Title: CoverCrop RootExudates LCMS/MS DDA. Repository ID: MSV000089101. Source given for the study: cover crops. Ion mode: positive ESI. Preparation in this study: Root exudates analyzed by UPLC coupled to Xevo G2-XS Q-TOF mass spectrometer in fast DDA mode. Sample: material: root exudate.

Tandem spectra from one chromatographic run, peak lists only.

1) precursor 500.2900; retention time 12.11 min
89.0596 18
161.0165 18
185.1171 18
209.9822 21
239.0685 17
249.1469 17
270.1500 20
301.2062 18
333.9592 17
346.1131 22
403.2357 100
429.8065 36
460.3102 18
460.3318 25
470.6660 18

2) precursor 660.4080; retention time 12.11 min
219.1252 56
228.1225 42
247.1080 91
319.1953 53
322.8851 56
325.2232 44
346.2404 60
349.2013 84
356.9781 44
366.2209 100
387.2163 95
398.8416 58
435.3323 47
442.3174 74
451.8032 58
453.3496 60
455.3318 44
475.2851 42
498.3985 49
562.4080 56
591.3688 42
603.0649 42

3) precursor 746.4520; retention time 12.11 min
206.1949 14
221.1402 9
291.1224 9
361.2264 12
398.4003 14
662.9426 8
672.1873 12
716.9603 19
717.4541 8
746.4448 100

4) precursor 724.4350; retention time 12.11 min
109.1021 29
123.9448 24
140.0639 22
177.1174 34
221.1523 100
269.2607 26
370.9247 34
373.2009 26
390.6976 24
574.2469 35
602.3635 26
639.4489 48
644.9409 28
650.2635 31
683.2753 25
685.1704 22
685.4532 35
694.9424 51
695.4385 30
714.4507 41

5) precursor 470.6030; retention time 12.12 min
132.9788 23
140.1099 27
164.9330 30
258.1668 25
281.1505 33
310.1127 29
315.1508 29
413.2891 25
431.2511 23
453.2578 100

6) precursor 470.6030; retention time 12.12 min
89.0615 53
152.0461 92
158.9570 53
206.9892 100
222.1547 47
268.2298 50
350.9527 68
372.1699 50
372.2896 58
383.3921 68
406.2010 47
429.3238 74
430.3369 53
436.2808 61
450.2346 53
453.2737 53

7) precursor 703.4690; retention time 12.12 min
223.0629 10
223.0710 8
224.0719 5
227.8884 6
235.1356 10
238.1478 5
265.1752 13
282.0663 6
287.1649 6
309.1977 12
355.0776 5
398.1558 6
419.0154 5
429.0942 15
445.0071 9
460.8363 5
469.3535 5
504.3126 5
531.3589 6
531.7659 6
535.8784 5
553.7996 5
598.4023 5
613.7469 5
622.9958 7
654.9128 13
672.9383 5
673.9417 9
685.4265 6
685.4891 6
691.5251 6
703.4626 100

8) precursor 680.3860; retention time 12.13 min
97.1065 62
111.1148 33
111.1216 38
157.1303 31
198.8737 49
253.7617 48
283.2763 82
297.2839 33
309.2820 64
311.2835 59
396.2087 100
433.4300 39
446.2400 41
508.2665 64
537.4633 39
579.3278 46
620.4584 52
650.4034 31
651.4100 61

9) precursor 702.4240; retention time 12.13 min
133.0905 2
139.1494 4
177.1193 5
270.7960 2
319.1974 2
330.0550 2
355.0712 2
367.2110 4
489.0193 3
499.0062 2
503.4401 2
538.9741 2
593.7323 4
672.4260 2
672.9328 4
673.4357 5
702.4323 100

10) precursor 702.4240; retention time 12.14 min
96.9187 24
155.1079 43
173.1140 28
175.1062 29
177.1120 48
206.9284 28
262.1228 27
281.0524 25
329.0197 25
335.2691 25
338.2090 40
353.2146 27
361.1277 24
397.1987 35
405.1241 39
429.0882 73
457.3816 25
490.8330 25
504.3130 48
505.3854 27
515.5240 24
545.6050 35
548.3445 77
549.2385 27
620.9876 67
672.1518 27
672.9425 64
673.2775 25
673.4388 100
675.3884 55
688.2128 27

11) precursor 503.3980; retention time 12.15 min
95.0888 24
173.1292 23
189.0485 25
192.1523 32
198.1537 31
231.2096 23
238.1131 28
249.1824 28
254.1527 22
275.2649 34
278.1579 52
303.2244 30
304.2155 100
304.2245 36
333.2776 41
340.1463 30
360.2581 94
375.1772 25
375.3079 22
379.7896 22
389.3378 29
437.7503 28
450.0452 29
462.9864 31
463.3579 25
486.3979 31

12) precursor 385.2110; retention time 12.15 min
109.1006 33
127.0712 30
132.0832 70
134.0742 29
189.0785 32
193.0903 38
217.1083 30
225.0001 65
227.0922 89
236.1480 32
272.1253 65
286.2337 82
295.2421 30
301.0962 30
329.2127 33
353.2433 100
367.2390 35
368.3158 30

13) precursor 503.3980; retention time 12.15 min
117.0942 17
135.1097 28
142.9395 22
171.1122 24
257.2268 17
267.1107 25
296.1674 18
301.1872 19
304.2188 17
304.2369 28
305.2272 19
307.2391 41
336.8168 19
383.2885 23
387.0657 20
417.1262 18
440.9793 22
445.1603 17
462.2951 20
463.1773 17
464.1914 22
494.0521 21
503.3983 100

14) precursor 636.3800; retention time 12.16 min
110.0271 5
133.0826 3
141.1649 3
142.9385 3
170.1171 4
177.1167 5
214.1580 3
221.1445 3
226.9539 3
281.2594 5
299.9675 4
311.1199 3
329.2195 3
357.2354 3
471.0186 5
494.4909 3
513.1334 5
538.4670 3
570.3704 3
592.4305 3
594.4515 3
606.3787 3
607.4072 3
608.3926 3
608.4075 4
618.8911 3
619.3660 3
619.3988 3
619.4862 3
634.4467 3
636.3851 100

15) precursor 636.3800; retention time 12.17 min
133.0870 8
134.0900 5
161.1306 13
177.1136 6
259.1150 5
265.1631 6
267.0649 6
283.2621 8
286.1926 6
311.9528 9
334.0107 6
473.8987 14
516.4009 6
561.2477 6
563.2646 7
563.3242 6
579.2276 6
597.2392 6
608.3673 8
608.3876 8
609.3820 5
625.1638 6
628.4109 11
636.3859 100

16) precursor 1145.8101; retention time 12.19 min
408.4481 100
538.0394 80
754.9727 70
826.9271 58
1038.0089 45

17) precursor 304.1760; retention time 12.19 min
89.0263 75
91.0575 56
103.0106 66
111.0361 66
116.0434 91
163.1445 72
201.0251 100
203.0284 69
261.1194 63
262.1527 66
274.1676 56
276.1745 56
292.0879 56

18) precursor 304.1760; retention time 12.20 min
91.0593 100
95.0887 32
119.0022 21
146.0995 23
153.0714 25
175.0746 27
202.1724 23
213.2448 25
234.1193 20
249.1275 29
262.1527 21
274.1581 26
275.1202 32
287.1844 26
288.1823 20
290.1974 70

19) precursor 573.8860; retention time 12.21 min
101.0957 57
121.1004 83
145.0293 83
221.1295 80
233.0863 60
259.1674 100
285.0686 66
364.3366 57
375.2677 97
446.3004 89
451.9418 54
481.3416 63
497.3916 83
517.3145 97
517.3715 51

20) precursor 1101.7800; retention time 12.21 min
112.9015 23
231.0987 27
584.3688 28
1067.0067 24
1085.7728 100
1086.0580 20

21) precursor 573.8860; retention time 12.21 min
137.1341 61
178.0715 90
210.1107 65
229.1430 81
234.1800 100
304.1526 65
305.1761 58
319.0996 65
322.2057 58
343.1891 65
376.3022 65
399.3744 97
447.2621 58
540.3630 81
541.3524 58

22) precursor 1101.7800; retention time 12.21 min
550.5687 4
726.4669 5
825.9285 4
907.6398 4
964.0584 7
994.1683 6
1034.2406 4
1060.8917 4
1062.9548 6
1066.5386 4
1101.7697 100

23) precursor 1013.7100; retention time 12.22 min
356.0724 61
585.8862 85
627.9478 100
734.4953 55
770.0688 58
776.5010 73
812.0408 55
906.2301 76
934.1261 70
943.0725 55
1004.5836 61
1006.6514 61

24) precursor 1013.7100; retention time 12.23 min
395.2743 4
422.9104 1
540.8536 2
557.0011 1
591.3981 4
617.7170 1
675.3782 1
686.2308 2
686.8831 1
778.4196 2
956.4909 1
970.9732 1
1013.7034 100

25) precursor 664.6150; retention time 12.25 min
85.1063 59
201.1562 65
245.0783 30
255.1241 26
305.1015 28
309.2749 100
310.2784 22
311.2912 29
312.2858 51
312.3006 23
352.2483 21
403.3413 71
474.8132 23
482.2761 44
496.3389 52
496.9607 21
525.4115 50
621.3712 33

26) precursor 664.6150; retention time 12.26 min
123.0395 4
174.9557 4
256.2173 7
263.0777 4
264.2605 4
265.8827 4
299.9493 4
301.1870 6
309.2777 27
309.2913 5
311.2897 28
311.3054 7
312.2940 14
353.2363 7
356.3669 7
411.1131 4
411.2440 7
495.1476 4
547.3990 4
580.1644 7
592.2819 6
616.4296 4
646.0868 5
664.6220 100

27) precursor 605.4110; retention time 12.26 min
132.9878 45
255.1431 15
259.0296 18
289.1376 41
297.0448 15
308.1621 27
353.2461 22
367.8638 20
369.8666 16
377.2353 15
393.0154 15
447.3832 27
507.3666 17
524.9185 20
529.3033 15
547.3368 15
565.4126 22
603.5003 16
605.4044 100

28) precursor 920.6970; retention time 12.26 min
79.0541 5
117.0895 7
131.0691 6
133.0818 6
133.0874 5
147.0589 6
162.1183 5
221.1415 9
309.1911 6
313.3150 14
318.1208 9
357.3270 6
397.0004 5
472.2367 6
473.3309 8
549.4447 6
576.4261 8
703.2142 5
703.3916 5
719.0016 7
808.1392 5
838.8964 6
848.3031 6
903.1307 14
920.6944 100

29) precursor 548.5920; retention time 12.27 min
149.0938 47
212.1153 38
219.0974 66
243.1240 60
291.2061 100
298.3607 55
305.2464 36
317.2154 34
398.2436 45
419.9108 84
422.2883 53
461.2974 40
463.3599 34
485.1931 34
495.8293 48
538.3276 33

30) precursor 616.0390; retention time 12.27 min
162.9535 31
180.0847 100
210.0935 29
235.1374 35
250.8680 29
293.8633 29
296.0928 28
331.0574 28
409.1169 28
472.9905 31
474.3236 38
500.1967 26

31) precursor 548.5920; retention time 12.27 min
95.0892 46
154.0830 49
195.0983 49
198.9517 51
237.2120 51
245.0857 56
265.1348 46
271.2436 100
283.2755 90
307.1444 51
319.2349 77
328.8268 49
351.1935 74
373.0019 46
387.8213 51
410.2086 51
419.2661 69
432.0595 62
433.3029 54
440.1697 69
447.3202 51
489.3127 46
493.3088 51
508.9594 74
530.4583 51

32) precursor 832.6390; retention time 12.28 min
89.0578 16
99.1238 15
131.0679 7
133.0909 34
177.1174 8
177.1239 7
219.1341 9
221.0935 21
223.0944 7
270.2818 12
281.0570 16
282.0577 23
290.0272 6
309.1951 12
314.3066 7
355.0731 100
356.0787 49
357.0484 8
357.0710 6
357.0880 8
357.3514 7
369.1224 7
373.8442 7
400.9838 7
441.2706 7
459.2650 6
495.3062 18
500.8465 8
504.1106 7
505.1050 8
727.5752 10
748.4854 7
804.0271 7
815.6171 43
816.6224 31
832.6410 46

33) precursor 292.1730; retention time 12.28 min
79.0542 100
91.0575 98
150.0656 37
153.0747 37
201.0501 42
214.1290 37
246.1868 44
249.9899 52
263.0827 42
264.0879 69
275.2291 54
278.1018 42
292.1713 42

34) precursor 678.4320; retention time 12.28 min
159.0999 50
159.1325 45
174.0296 52
338.1956 64
442.1247 57
448.6659 45
448.9874 52
482.7603 41
507.1015 45
507.3419 52
514.5142 100
532.4073 57
566.1849 41
637.9870 52
678.4293 45

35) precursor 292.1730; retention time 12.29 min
91.0571 28
95.0498 31
103.0528 22
165.0859 20
182.1591 29
215.0850 24
221.1165 27
222.1313 23
222.8954 26
231.1158 41
251.0685 98
265.0015 20
277.0895 100
286.7242 29
290.0986 27

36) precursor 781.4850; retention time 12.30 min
203.9575 4
227.1316 4
271.1604 4
307.2656 4
400.1026 4
546.1671 4
550.3654 4
595.8615 3
596.6440 3
662.3967 3
682.3526 3
697.3107 4
723.5167 9
735.4602 3
781.4908 100

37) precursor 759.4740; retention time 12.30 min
184.0650 23
184.0827 100
271.2574 22
277.1960 22
301.1465 27
403.8158 29
406.2889 20
453.0454 29
488.2739 25
514.6240 22
546.9068 36
567.1380 23
572.0518 20
644.6564 22
678.9568 48
697.4464 20
705.9488 32
732.4698 29
745.5374 20

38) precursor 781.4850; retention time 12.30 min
410.2178 3
473.1341 3
484.3065 3
539.3393 3
583.6769 3
723.4591 4
723.4895 3
738.3828 4
740.9946 5
764.2407 3
764.9998 3
781.4917 100

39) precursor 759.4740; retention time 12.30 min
89.0577 3
184.0739 33
246.1846 3
310.3155 4
311.3016 3
344.2401 6
379.2487 3
382.0111 3
390.0089 4
409.0253 5
438.9558 4
504.3527 6
509.4718 3
528.2941 6
533.2650 4
696.3112 3
697.4498 3
745.1856 4
756.8878 3
759.4766 100

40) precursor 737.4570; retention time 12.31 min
222.1340 67
235.1426 77
266.0350 100
307.1761 51
311.2981 87
341.8366 74
357.1419 46
394.7542 51
469.2974 46
537.9930 85
569.9634 64
570.2156 64
578.8023 51
583.4347 67
605.9325 46
628.9447 67
649.4186 64
672.9413 67
695.4585 51
701.4684 46
702.6855 51
709.3880 56
710.4126 51
